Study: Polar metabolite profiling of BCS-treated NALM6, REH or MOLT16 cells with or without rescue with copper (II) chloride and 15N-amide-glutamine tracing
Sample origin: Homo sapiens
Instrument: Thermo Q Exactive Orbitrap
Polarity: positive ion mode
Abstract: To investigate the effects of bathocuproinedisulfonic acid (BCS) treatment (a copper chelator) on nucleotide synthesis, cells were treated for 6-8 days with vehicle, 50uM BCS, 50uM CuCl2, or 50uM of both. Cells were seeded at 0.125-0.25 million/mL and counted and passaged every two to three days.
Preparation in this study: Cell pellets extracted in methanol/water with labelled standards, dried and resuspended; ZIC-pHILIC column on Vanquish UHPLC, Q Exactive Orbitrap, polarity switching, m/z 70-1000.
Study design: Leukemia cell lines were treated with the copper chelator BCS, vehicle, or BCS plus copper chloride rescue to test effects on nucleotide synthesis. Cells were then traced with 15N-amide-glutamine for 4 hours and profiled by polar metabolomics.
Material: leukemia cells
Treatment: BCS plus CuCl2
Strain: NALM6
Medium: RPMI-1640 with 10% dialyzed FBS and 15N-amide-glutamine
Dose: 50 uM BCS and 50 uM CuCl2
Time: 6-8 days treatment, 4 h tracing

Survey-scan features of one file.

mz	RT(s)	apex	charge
133.061	565	5.4e7	1
333.085	565	1.6e7	1
361.055	565	8.8e6	1
87.055	565	3.8e6	-
378.082	565	3.0e6	1
141.018	565	2.4e6	1
116.034	565	2.2e6	1
192.050	565	2.2e6	-
174.040	565	1.9e6	1
194.066	565	1.8e6	1
263.086	565	1.7e6	1
493.110	565	1.2e6	1
199.021	565	1.2e6	-
134.058	565	8.8e5	-
210.061	565	7.0e5	-
383.037	566	5.4e6	1
360.059	566	1.9e6	-
336.089	566	1.9e6	-
382.041	566	1.4e6	-
232.042	566	1.3e6	-
377.085	566	7.8e5	-
191.066	568	1.0e6	-
224.076	569	4.3e6	1
102.055	569	2.8e6	-
104.071	569	1.4e6	-
166.071	569	6.6e5	-
162.076	571	5.0e6	-
508.110	571	1.6e6	-
355.066	571	6.8e5	-
148.061	574	2.1e8	1
84.044	574	1.3e7	1
102.055	574	1.0e7	1
149.058	574	2.6e6	-
154.074	574	2.3e6	-
74.096	574	1.6e6	-
131.034	574	7.7e5	-
106.050	578	2.5e6	-
76.039	578	9.8e5	-
148.056	578	8.8e5	-
184.080	579	1.9e6	-
98.984	579	6.7e5	-
367.137	582	3.9e7	1
206.055	582	4.4e6	1
216.063	582	1.8e6	-
389.120	582	1.4e6	-
427.104	582	8.0e5	-
222.029	582	7.4e5	-
184.073	584	4.4e8	1
162.076	584	9.3e6	1
262.049	584	7.1e6	1
125.000	584	3.7e6	-
399.142	584	3.6e6	1
185.071	584	1.4e6	-
144.066	584	1.3e6	-
180.087	585	3.0e6	1
118.086	585	1.5e6	-
74.096	588	1.8e6	1
99.079	588	6.9e5	-
98.071	591	2.7e7	-
134.045	591	7.6e6	1
688.130	591	2.5e6	1
137.082	591	1.7e6	1
81.045	591	1.3e6	-
83.060	591	1.2e6	-
153.077	591	1.1e6	-
88.039	591	9.9e5	-
710.112	591	7.2e5	1
139.055	591	7.2e5	-
509.076	591	6.7e5	-
100.063	591	6.6e5	-
124.087	593	1.4e8	1
148.073	593	1.4e7	1
125.090	593	9.8e6	1
179.093	593	3.9e6	1
84.044	593	3.0e6	-
196.119	593	2.7e6	1
178.109	593	2.1e6	1
125.084	593	1.5e6	1
132.077	593	1.3e6	-
140.082	593	9.4e5	-
195.135	593	8.0e5	-
197.103	593	7.9e5	-
116.071	593	7.6e5	-
202.109	593	6.6e5	-
101.071	593	6.5e5	-
475.094	594	1.7e6	1
99.079	596	1.5e6	-
137.082	596	1.2e6	1
99.075	596	1.2e6	-
491.090	596	9.0e5	1
258.109	597	4.0e6	1
505.069	599	2.7e7	1
508.072	599	3.2e6	-
527.052	599	1.6e6	1
419.080	599	8.1e5	-
184.066	599	6.6e5	-
148.073	600	6.0e6	-
74.096	602	1.3e6	-
180.087	602	1.2e6	-
98.071	603	1.7e7	-
81.045	603	1.2e6	-
124.087	605	5.5e7	1
120.066	608	1.9e6	-
74.096	608	1.5e6	1
302.085	608	1.2e6	1
245.112	608	9.1e5	1
428.035	608	8.7e5	-
430.029	608	7.3e5	-
166.071	612	7.3e7	1
609.086	612	1.9e6	-
608.089	612	1.6e6	-
610.079	612	1.2e6	1
162.076	614	2.2e6	-
204.087	614	1.0e6	1
138.055	614	9.6e5	-
210.061	619	6.8e6	1
233.026	619	2.4e6	1
224.076	619	9.9e5	1
192.050	621	6.1e6	1
402.086	621	1.7e6	1
174.040	621	1.6e6	1
131.047	621	1.6e6	-
191.066	621	1.5e6	1
120.066	621	1.4e6	-
428.082	621	1.2e6	1
131.053	621	1.2e6	-
131.034	621	9.7e5	1
384.075	621	8.7e5	1
446.093	621	8.6e5	1
407.041	621	7.4e5	1
148.061	622	3.9e7	1
84.044	622	2.6e6	1
258.109	622	2.1e6	1
116.071	622	7.8e5	-
148.073	624	8.4e6	1
74.096	624	1.4e6	-
132.066	624	1.2e6	-
133.061	624	9.4e5	-
132.077	624	8.1e5	-
124.087	628	1.2e7	1
98.071	628	3.2e6	-
102.055	630	3.5e6	1
112.039	630	9.3e5	-
204.050	631	2.9e6	1
231.011	631	2.1e6	1
263.123	634	2.1e6	1
118.086	636	1.2e6	-
124.087	642	8.0e6	1
249.107	642	1.3e6	1
132.077	642	9.0e5	-
164.103	642	8.1e5	-
295.112	642	7.9e5	1
104.107	642	7.2e5	-
165.087	643	7.3e6	1
321.091	643	2.7e6	1
278.086	643	2.6e6	1
231.097	643	1.9e6	1
277.102	643	1.6e6	1
296.096	643	1.6e6	1
365.081	643	1.2e6	1
319.075	643	1.2e6	1
322.075	643	1.0e6	1
232.081	643	9.3e5	1
101.071	643	9.0e5	-
247.092	643	7.6e5	-
275.086	643	7.3e5	1
303.081	643	6.7e5	1
116.071	643	6.7e5	-
124.087	655	7.7e6	1
262.050	655	1.0e6	-
98.071	657	3.3e6	-
318.080	661	8.7e5	1
210.061	663	8.6e6	1
366.101	663	6.8e5	1
98.071	664	2.6e6	-
124.087	666	4.8e6	-
508.003	670	1.1e7	1
529.971	670	3.1e6	1
739.985	670	1.9e6	1
737.991	670	1.6e6	1
572.991	670	1.5e6	1
334.088	670	1.5e6	1
406.005	670	1.5e6	1
570.997	670	1.4e6	1
291.129	670	1.3e6	1
585.085	670	1.2e6	1
365.081	673	7.0e5	-
165.088	675	4.9e6	1
166.071	675	4.8e6	-
278.086	675	3.4e6	1
321.091	675	3.2e6	1
231.097	675	2.7e6	-
296.096	675	1.8e6	-
148.073	675	1.7e6	-
277.102	675	1.6e6	-
258.109	675	1.6e6	1
319.075	675	1.4e6	-
232.081	675	1.4e6	-
257.076	675	1.3e6	-
249.107	675	1.2e6	-
